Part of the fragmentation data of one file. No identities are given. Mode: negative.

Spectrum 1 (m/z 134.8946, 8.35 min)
mz_array: [99.926, 134.895]
intensity_array: [2, 100]

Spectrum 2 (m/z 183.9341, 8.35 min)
mz_array: [181.940, 183.934]
intensity_array: [5, 100]

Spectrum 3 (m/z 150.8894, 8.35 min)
mz_array: [150.889]
intensity_array: [100]

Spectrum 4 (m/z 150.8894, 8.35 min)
mz_array: [115.921, 118.900, 150.890]
intensity_array: [3, 100, 38]

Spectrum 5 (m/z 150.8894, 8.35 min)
mz_array: [115.921, 118.900, 150.890]
intensity_array: [3, 100, 39]

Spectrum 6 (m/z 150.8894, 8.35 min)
mz_array: [118.900, 150.890]
intensity_array: [100, 37]

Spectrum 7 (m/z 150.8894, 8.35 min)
mz_array: [118.900, 150.890]
intensity_array: [100, 36]

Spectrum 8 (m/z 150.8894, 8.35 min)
mz_array: [118.900, 150.890]
intensity_array: [100, 37]

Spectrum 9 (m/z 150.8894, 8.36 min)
mz_array: [115.921, 118.900, 150.890]
intensity_array: [3, 100, 38]

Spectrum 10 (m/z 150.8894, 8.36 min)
mz_array: [115.921, 118.900, 150.890]
intensity_array: [3, 100, 39]

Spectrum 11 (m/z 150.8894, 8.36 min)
mz_array: [118.900, 150.890]
intensity_array: [100, 38]

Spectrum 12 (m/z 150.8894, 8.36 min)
mz_array: [118.900, 150.890]
intensity_array: [100, 40]

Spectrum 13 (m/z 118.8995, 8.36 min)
mz_array: [101.924, 118.900]
intensity_array: [71, 100]

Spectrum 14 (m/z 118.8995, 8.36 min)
mz_array: [101.924, 118.900]
intensity_array: [61, 100]

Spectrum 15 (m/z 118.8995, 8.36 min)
mz_array: [101.924, 118.900]
intensity_array: [40, 100]

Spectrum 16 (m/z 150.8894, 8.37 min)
mz_array: [115.921, 118.900, 150.890]
intensity_array: [3, 100, 38]

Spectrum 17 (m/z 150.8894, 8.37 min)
mz_array: [118.900, 150.890]
intensity_array: [100, 38]

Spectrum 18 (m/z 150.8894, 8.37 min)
mz_array: [118.899, 150.889]
intensity_array: [100, 36]

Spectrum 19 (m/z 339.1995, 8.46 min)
mz_array: [146.966, 183.012, 254.986, 339.200]
intensity_array: [1, 4, 1, 100]

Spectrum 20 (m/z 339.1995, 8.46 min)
mz_array: [146.966, 183.012, 254.986, 339.200]
intensity_array: [2, 3, 4, 100]

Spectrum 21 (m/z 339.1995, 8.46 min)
mz_array: [183.012, 339.200]
intensity_array: [4, 100]

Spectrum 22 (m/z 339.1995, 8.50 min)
mz_array: [146.966, 183.012, 254.986, 339.200]
intensity_array: [1, 4, 1, 100]

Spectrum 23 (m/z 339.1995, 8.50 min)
mz_array: [146.966, 183.011, 254.986, 339.200]
intensity_array: [3, 3, 4, 100]

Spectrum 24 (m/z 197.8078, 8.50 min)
mz_array: [61.988, 103.977, 112.986, 160.842, 162.839, 197.808]
intensity_array: [5, 3, 2, 25, 67, 100]

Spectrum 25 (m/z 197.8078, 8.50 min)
mz_array: [61.988, 103.977, 112.986, 160.842, 162.839, 197.808]
intensity_array: [7, 4, 2, 28, 75, 100]

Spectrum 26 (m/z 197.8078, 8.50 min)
mz_array: [61.988, 103.977, 112.986, 160.842, 162.839, 197.808]
intensity_array: [6, 3, 2, 28, 72, 100]

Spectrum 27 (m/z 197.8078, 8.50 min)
mz_array: [61.988, 103.977, 112.986, 160.842, 162.839, 197.808]
intensity_array: [7, 4, 2, 26, 69, 100]

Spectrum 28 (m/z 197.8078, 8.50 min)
mz_array: [61.988, 103.976, 112.986, 160.842, 162.839, 197.808]
intensity_array: [7, 3, 2, 27, 70, 100]

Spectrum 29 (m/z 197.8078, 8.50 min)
mz_array: [61.988, 103.977, 112.986, 160.842, 162.839, 197.808]
intensity_array: [7, 4, 2, 25, 67, 100]

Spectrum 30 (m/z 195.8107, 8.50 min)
mz_array: [193.815, 195.811]
intensity_array: [6, 100]

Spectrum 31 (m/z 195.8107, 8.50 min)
mz_array: [160.842, 195.811]
intensity_array: [91, 100]

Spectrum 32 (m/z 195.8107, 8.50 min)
mz_array: [160.842, 195.811]
intensity_array: [89, 100]

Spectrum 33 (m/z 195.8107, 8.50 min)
mz_array: [160.842, 195.811]
intensity_array: [85, 100]

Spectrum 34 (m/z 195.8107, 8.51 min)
mz_array: [160.842, 195.811]
intensity_array: [84, 100]

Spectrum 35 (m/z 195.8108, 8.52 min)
mz_array: [160.842, 195.811]
intensity_array: [89, 100]

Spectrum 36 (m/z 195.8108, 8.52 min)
mz_array: [160.842, 195.811]
intensity_array: [81, 100]

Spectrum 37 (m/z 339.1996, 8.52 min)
mz_array: [146.966, 183.012, 254.986, 339.200]
intensity_array: [1, 2, 1, 100]

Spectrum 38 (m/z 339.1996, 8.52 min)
mz_array: [146.966, 183.012, 254.986, 339.200]
intensity_array: [3, 4, 3, 100]

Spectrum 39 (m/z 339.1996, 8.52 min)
mz_array: [183.012, 254.986, 339.200]
intensity_array: [3, 2, 100]

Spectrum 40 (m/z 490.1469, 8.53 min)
mz_array: [160.842, 162.839, 193.815, 195.811, 197.808, 198.808, 199.805, 201.802, 488.150, 490.147]
intensity_array: [4, 5, 5, 78, 100, 2, 45, 10, 27, 23]

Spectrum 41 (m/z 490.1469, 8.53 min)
mz_array: [162.839, 453.181, 455.179, 490.148]
intensity_array: [6, 4, 8, 100]

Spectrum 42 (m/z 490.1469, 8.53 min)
mz_array: [162.839, 283.110, 284.114, 453.182, 455.179, 490.148]
intensity_array: [5, 5, 5, 3, 6, 100]

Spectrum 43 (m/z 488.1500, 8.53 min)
mz_array: [160.842, 162.839, 164.836, 486.154, 488.150]
intensity_array: [17, 20, 6, 6, 100]

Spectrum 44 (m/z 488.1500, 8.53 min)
mz_array: [160.842, 453.181, 488.151]
intensity_array: [3, 6, 100]

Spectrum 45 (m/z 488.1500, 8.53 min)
mz_array: [160.842, 453.181, 488.151]
intensity_array: [7, 11, 100]

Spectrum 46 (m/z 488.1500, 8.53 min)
mz_array: [160.842, 453.182, 488.151]
intensity_array: [6, 11, 100]

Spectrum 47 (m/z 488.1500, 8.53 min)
mz_array: [160.842, 453.182, 488.151]
intensity_array: [8, 13, 100]

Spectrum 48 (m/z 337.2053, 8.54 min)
mz_array: [337.205]
intensity_array: [100]

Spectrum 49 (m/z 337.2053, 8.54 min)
mz_array: [96.960, 316.983, 337.206]
intensity_array: [7, 4, 100]

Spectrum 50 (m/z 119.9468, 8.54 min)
mz_array: [61.988, 119.947]
intensity_array: [100, 3]

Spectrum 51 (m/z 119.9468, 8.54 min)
mz_array: [61.988, 119.947]
intensity_array: [100, 3]

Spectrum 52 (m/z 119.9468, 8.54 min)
mz_array: [61.988]
intensity_array: [100]

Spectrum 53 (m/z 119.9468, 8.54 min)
mz_array: [61.988]
intensity_array: [100]

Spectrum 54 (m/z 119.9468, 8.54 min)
mz_array: [61.988]
intensity_array: [100]

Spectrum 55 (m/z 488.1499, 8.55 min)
mz_array: [160.842, 453.181, 488.150]
intensity_array: [6, 10, 100]

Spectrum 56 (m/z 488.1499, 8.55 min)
mz_array: [160.842, 453.181, 488.150]
intensity_array: [6, 9, 100]

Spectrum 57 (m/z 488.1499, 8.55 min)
mz_array: [160.842, 453.182, 488.150]
intensity_array: [7, 12, 100]

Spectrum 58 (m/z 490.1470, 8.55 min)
mz_array: [162.839, 453.181, 455.179, 490.148]
intensity_array: [7, 4, 9, 100]

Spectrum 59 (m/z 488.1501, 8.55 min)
mz_array: [160.842, 453.181, 488.151]
intensity_array: [3, 5, 100]

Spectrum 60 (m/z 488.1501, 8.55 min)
mz_array: [160.842, 453.181, 488.151]
intensity_array: [6, 11, 100]
